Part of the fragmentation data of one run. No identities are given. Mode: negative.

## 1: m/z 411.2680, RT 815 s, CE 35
ProductMz: 78.918 230.135 100.867 258.254 101.010
int: 100 47 41 36 35

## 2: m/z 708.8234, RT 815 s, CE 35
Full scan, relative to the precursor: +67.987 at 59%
ProductMz: 368.889 174.956 232.915 164.927 127.991 124.064 706.760 93.869 242.944 238.797 547.017 282.224 90.992 167.974
int: 100 98 93 81 48 48 47 46 45 43 43 43 42 36

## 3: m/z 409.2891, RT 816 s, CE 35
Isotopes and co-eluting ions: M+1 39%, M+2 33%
ProductMz: 348.182 161.847 227.967 198.041 129.157
int: 100 98 91 86 85

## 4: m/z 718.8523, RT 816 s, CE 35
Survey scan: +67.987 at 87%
ProductMz: 174.956 310.932 242.944 488.436 155.029 102.957
int: 100 46 40 25 20 16

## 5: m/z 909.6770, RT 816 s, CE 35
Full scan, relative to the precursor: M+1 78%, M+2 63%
ProductMz: 640.937 713.926 571.843 460.228 561.805 765.585 341.353 806.582 411.789 142.863 134.924 140.832 113.100
int: 100 99 97 97 92 86 83 80 80 76 69 66 53

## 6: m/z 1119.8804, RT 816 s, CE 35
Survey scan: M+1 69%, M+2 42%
ProductMz: 941.780 1055.860 998.903 253.787 567.962 544.122 454.884 209.807 312.809 186.775 218.797 191.236 132.040 123.867 170.129 114.879 123.958
int: 100 11 7 6 5 5 5 5 5 5 4 4 4 4 4 3 3

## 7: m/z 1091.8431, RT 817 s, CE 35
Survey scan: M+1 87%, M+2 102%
ProductMz: 199.790 752.038 462.148 243.815 276.998
int: 100 97 96 87 81

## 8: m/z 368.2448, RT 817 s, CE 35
ProductMz: 324.092 296.097 224.076 199.045 140.815 105.008 254.050
int: 100 71 36 30 30 29 28

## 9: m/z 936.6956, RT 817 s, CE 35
ProductMz: 703.700 603.077 397.327 629.571 661.874 287.251 190.923 115.920 109.885 124.070
int: 100 90 82 81 79 79 72 58 53 52

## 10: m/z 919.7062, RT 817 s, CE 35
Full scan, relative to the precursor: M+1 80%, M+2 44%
ProductMz: 742.607 874.703 741.604 610.508
int: 100 41 23 3

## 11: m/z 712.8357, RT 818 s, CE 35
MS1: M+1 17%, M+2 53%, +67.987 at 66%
ProductMz: 304.914 174.956 668.681 676.122 123.897 479.482 372.900 153.860 450.145 597.701 213.048 551.156 219.181
int: 100 74 31 27 27 26 25 24 23 22 22 21 21

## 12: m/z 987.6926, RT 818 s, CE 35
ProductMz: 941.780 112.985 923.767 687.482
int: 100 4 3 3

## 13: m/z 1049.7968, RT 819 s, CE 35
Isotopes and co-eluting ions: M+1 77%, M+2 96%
ProductMz: 635.232 387.266 789.040 591.581 382.324 328.789 137.932 695.424 252.104 328.815 246.791 301.297 156.842 131.958 150.964 118.901
int: 100 84 84 80 78 78 77 76 74 70 69 69 63 61 59 57

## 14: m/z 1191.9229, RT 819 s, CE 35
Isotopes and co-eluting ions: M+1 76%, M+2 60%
ProductMz: 1055.868 1013.819 997.788 464.965 945.295 790.400 288.682 500.409 152.094 222.847 194.153 158.983 183.049 123.969
int: 100 87 29 21 19 19 18 18 18 16 15 14 14 12

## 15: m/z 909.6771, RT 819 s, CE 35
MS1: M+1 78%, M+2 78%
ProductMz: 808.319 489.746 230.999 544.014 278.346 123.937 788.376 212.075 108.037
int: 100 97 93 89 89 84 83 70 47

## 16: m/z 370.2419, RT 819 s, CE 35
ProductMz: 112.985 68.995 79.995 231.858
int: 100 60 50 46

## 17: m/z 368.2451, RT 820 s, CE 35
ProductMz: 324.092 224.077 199.044 246.780 188.823 335.655 104.001 65.959 222.095
int: 100 57 53 41 40 40 36 35 34

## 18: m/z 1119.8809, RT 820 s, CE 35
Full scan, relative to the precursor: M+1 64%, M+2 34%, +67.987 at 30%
ProductMz: 941.780 1055.860 441.184 390.025 258.906 311.941 251.851 257.778 628.640 169.097 205.822 127.841 116.884
int: 100 10 6 5 5 5 5 4 4 4 4 4 3

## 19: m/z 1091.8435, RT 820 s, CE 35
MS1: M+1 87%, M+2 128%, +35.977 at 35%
ProductMz: 689.816 571.713 993.639 427.714 162.119 158.042 129.048 106.002 120.845
int: 100 95 93 91 77 72 64 62 61

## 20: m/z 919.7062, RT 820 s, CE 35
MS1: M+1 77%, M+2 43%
ProductMz: 742.606 874.702 741.604 610.510
int: 100 42 20 2

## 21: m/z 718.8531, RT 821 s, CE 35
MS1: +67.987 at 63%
ProductMz: 174.956 378.919 242.943 310.931 446.907 522.471 548.866 540.265 585.478 175.209 339.053 382.818 313.873 259.938 133.035
int: 100 84 62 54 48 37 35 34 33 33 32 30 30 27 27

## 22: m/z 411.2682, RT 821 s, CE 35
ProductMz: 78.918 152.187 390.092 118.056
int: 100 38 36 31

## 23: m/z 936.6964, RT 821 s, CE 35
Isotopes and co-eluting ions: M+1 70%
ProductMz: 565.483 196.199 100.994 131.833 130.024 119.000 114.128
int: 100 85 78 76 72 67 56

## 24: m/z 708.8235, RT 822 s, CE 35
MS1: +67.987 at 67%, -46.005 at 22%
ProductMz: 164.927 368.888 174.956 284.995 601.175 525.039 539.237 481.733 624.282 701.230 477.168 456.415 300.902 268.179 262.123
int: 100 84 59 43 42 42 41 40 39 38 37 36 34 34 31

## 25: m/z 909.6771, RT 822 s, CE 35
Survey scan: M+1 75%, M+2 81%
ProductMz: 333.931 485.808 737.465 559.645 907.978 530.550 181.134 240.228 187.905 126.931 117.946 97.075 102.875
int: 100 99 96 94 92 80 76 75 75 55 49 45 40

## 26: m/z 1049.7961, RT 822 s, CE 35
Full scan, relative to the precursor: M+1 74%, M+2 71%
ProductMz: 419.307 974.162 284.012 319.325 324.313 194.909 143.181 146.873 128.126
int: 100 86 83 80 72 61 60 57 54

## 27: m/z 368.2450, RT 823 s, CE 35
ProductMz: 324.092 296.097 224.077 297.987 66.000 195.802 348.948 75.954
int: 100 61 44 38 38 37 36 34

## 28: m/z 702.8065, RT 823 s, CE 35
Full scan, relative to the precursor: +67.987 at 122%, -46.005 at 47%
ProductMz: 294.885 174.956 304.913 467.986 94.109 651.851 249.088 450.489 354.945 215.147 96.927
int: 100 80 73 54 47 45 45 43 43 39 39

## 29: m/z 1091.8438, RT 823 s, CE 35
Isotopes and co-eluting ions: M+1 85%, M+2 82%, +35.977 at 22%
ProductMz: 479.351 598.908 833.770 913.744 306.148 425.218 249.042 158.829 198.810 136.091 137.043 129.106
int: 100 86 85 84 80 78 74 71 66 62 60 55

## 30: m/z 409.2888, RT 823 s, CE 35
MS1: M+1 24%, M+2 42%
ProductMz: 370.100 344.311 316.255 106.117 99.906
int: 100 96 91 88 86

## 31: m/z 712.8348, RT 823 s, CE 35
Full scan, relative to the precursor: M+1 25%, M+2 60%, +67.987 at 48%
ProductMz: 304.915 174.956 440.889 372.900 231.993 381.792 704.552 147.914 107.909 96.079 122.993 112.012
int: 100 49 31 21 20 17 16 16 16 15 14 14

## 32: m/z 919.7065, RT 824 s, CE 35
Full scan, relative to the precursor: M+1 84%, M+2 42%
ProductMz: 742.607 874.703 741.605 610.510
int: 100 39 21 3

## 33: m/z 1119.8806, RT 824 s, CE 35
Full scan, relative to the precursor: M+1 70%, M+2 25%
ProductMz: 941.781 1055.862 833.919 1071.381 971.925 597.776 255.245 183.109 117.964
int: 100 11 6 5 5 5 5 4 4

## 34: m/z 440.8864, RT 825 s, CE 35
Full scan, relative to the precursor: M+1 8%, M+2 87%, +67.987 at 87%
ProductMz: 174.955 304.912 146.960 402.204
int: 100 76 34 7

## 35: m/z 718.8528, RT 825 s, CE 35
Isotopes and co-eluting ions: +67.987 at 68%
ProductMz: 174.956 242.944 310.931 378.918 672.359 146.961 273.931 540.692 265.951
int: 100 37 35 33 30 19 19 18 18

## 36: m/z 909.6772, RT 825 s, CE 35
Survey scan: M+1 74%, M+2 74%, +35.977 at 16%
ProductMz: 311.868 710.707 512.163 573.178 422.369 270.157 822.650 126.935 123.830 132.055 105.893
int: 100 100 99 87 87 84 84 68 57 55 50

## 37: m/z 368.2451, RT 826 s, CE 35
ProductMz: 324.092 224.076 296.096 364.354 189.238 157.166 162.818 300.698
int: 100 76 50 40 39 38 33 30

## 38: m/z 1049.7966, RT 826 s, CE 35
ProductMz: 903.176 175.098 189.177 255.195 158.205 158.197 118.905 112.916
int: 100 90 83 83 81 75 74 65

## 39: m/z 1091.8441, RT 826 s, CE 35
ProductMz: 493.116 618.745 624.616 382.060 157.190 158.193 124.875 124.017 115.839
int: 100 78 74 73 59 59 57 49 45

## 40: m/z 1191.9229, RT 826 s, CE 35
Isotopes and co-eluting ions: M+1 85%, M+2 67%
ProductMz: 1013.819 1055.866 422.819 158.052 261.888 386.109 154.935 111.150
int: 100 90 14 14 13 13 10 7

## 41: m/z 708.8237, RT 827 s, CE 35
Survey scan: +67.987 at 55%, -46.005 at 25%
ProductMz: 174.956 164.927 232.915 300.901 239.951 111.010 204.133
int: 100 76 48 40 25 23 23

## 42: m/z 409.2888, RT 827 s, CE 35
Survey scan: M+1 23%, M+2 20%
ProductMz: 201.158 375.094 124.002 347.395 157.802 338.117 244.034 97.885
int: 100 94 92 92 90 82 81 81

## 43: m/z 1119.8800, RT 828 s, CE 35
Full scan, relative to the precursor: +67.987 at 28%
ProductMz: 941.781 541.319 248.208 131.060 112.939
int: 100 5 5 4 3

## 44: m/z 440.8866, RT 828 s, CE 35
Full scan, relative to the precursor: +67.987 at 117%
ProductMz: 174.955 304.912 146.960 187.105 123.853 172.141 308.337 379.340 175.793 106.048
int: 100 85 27 7 7 6 6 6 6 5

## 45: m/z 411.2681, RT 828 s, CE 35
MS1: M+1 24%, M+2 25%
ProductMz: 78.918 294.832 72.957 312.121 115.913 84.984 285.829 101.892 152.174 247.752 386.020 76.026
int: 100 40 36 36 36 35 34 33 32 32 32 30

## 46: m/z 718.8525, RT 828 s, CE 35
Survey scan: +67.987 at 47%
ProductMz: 174.956 242.943 378.919 552.293 310.932 123.972 262.267
int: 100 54 33 25 24 19 19

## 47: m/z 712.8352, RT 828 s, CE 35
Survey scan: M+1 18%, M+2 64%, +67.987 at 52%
ProductMz: 304.914 174.957 123.885 372.900 661.553 603.148 270.164 419.417 240.057 127.926 148.911
int: 100 60 23 19 16 16 15 15 14 14 14

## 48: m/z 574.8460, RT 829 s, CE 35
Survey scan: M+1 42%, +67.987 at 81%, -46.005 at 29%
ProductMz: 234.911 174.955 166.924 302.899 370.178 479.270 422.814 500.801 73.045 164.883 260.274 145.020 264.154 506.439 113.100 203.862
int: 100 96 80 64 46 46 44 43 43 42 42 41 41 40 40 39

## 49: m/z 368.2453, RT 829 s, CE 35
ProductMz: 324.092 199.044 224.075 296.098 108.969 73.964 190.170
int: 100 56 50 44 41 34 33

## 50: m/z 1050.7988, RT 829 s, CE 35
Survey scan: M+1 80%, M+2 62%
ProductMz: 746.138 841.667 407.073 395.910 124.048 133.017 130.876 124.926
int: 100 96 81 77 65 56 52 52

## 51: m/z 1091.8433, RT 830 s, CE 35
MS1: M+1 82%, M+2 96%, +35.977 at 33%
ProductMz: 399.048 792.504 786.883 124.013 558.971 155.923 150.133 153.067 108.050
int: 100 88 85 82 78 57 55 53 45

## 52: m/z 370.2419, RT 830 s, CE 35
ProductMz: 112.985 68.995 124.015 114.915 201.830 67.031 170.850
int: 100 45 41 40 40 35 34

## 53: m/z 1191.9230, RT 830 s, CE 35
ProductMz: 1014.821 1056.867 171.892 145.000 109.898
int: 100 82 11 10 9

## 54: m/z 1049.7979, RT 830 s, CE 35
ProductMz: 1042.637 402.755 825.443 371.299 590.947 372.878 644.498 454.660 308.178 273.694 555.938 749.170 165.885 359.341 193.078 204.003 157.190 172.986
int: 100 94 92 92 89 88 87 83 81 80 79 76 75 74 69 65 64 58

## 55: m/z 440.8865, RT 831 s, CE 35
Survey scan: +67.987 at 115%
ProductMz: 174.955 304.913 146.960 128.055 194.940 424.733 125.063 153.932 352.784 224.950
int: 100 97 28 7 6 6 6 6 6 6

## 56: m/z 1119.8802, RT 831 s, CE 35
ProductMz: 941.780 1055.870 623.424 983.821 947.106 438.027 1103.982 151.021 113.974
int: 100 8 6 6 5 5 4 4 3

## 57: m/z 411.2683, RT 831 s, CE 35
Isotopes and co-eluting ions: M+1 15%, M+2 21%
ProductMz: 78.918 284.104 116.957 87.117 305.897 69.962
int: 100 45 43 38 38 36

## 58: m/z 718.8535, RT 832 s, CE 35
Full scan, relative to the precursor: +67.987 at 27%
ProductMz: 174.956 242.944 310.931 378.920 124.031 531.118 193.955 569.281 102.956 672.365 181.810 179.166 220.164
int: 100 35 21 21 20 20 20 19 19 18 17 17 17

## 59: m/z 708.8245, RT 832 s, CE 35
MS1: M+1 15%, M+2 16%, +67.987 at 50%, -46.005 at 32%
ProductMz: 174.957 164.927 368.890 232.914 242.943 676.679 593.436 278.916 309.163 523.992 651.763 257.130 675.220 172.068 456.803 291.093 187.895
int: 100 82 75 51 44 43 41 35 34 34 32 32 32 31 31 31 30

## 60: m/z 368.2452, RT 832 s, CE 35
ProductMz: 324.092 224.077 124.009 296.096 78.097 277.757 72.999 75.968 67.012 245.758 165.906 141.994
int: 100 72 52 50 46 45 44 35 35 34 33 32

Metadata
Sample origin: Homo sapiens
Mass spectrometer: Obitrap ID-X Tribrid
Method: HILIC, negative ESI, metabolomics
Material: tibial bone
Decomposition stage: Fresh
Clinical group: deceased body donor
Time: 2-10 days (fresh, pre-placement)
Project: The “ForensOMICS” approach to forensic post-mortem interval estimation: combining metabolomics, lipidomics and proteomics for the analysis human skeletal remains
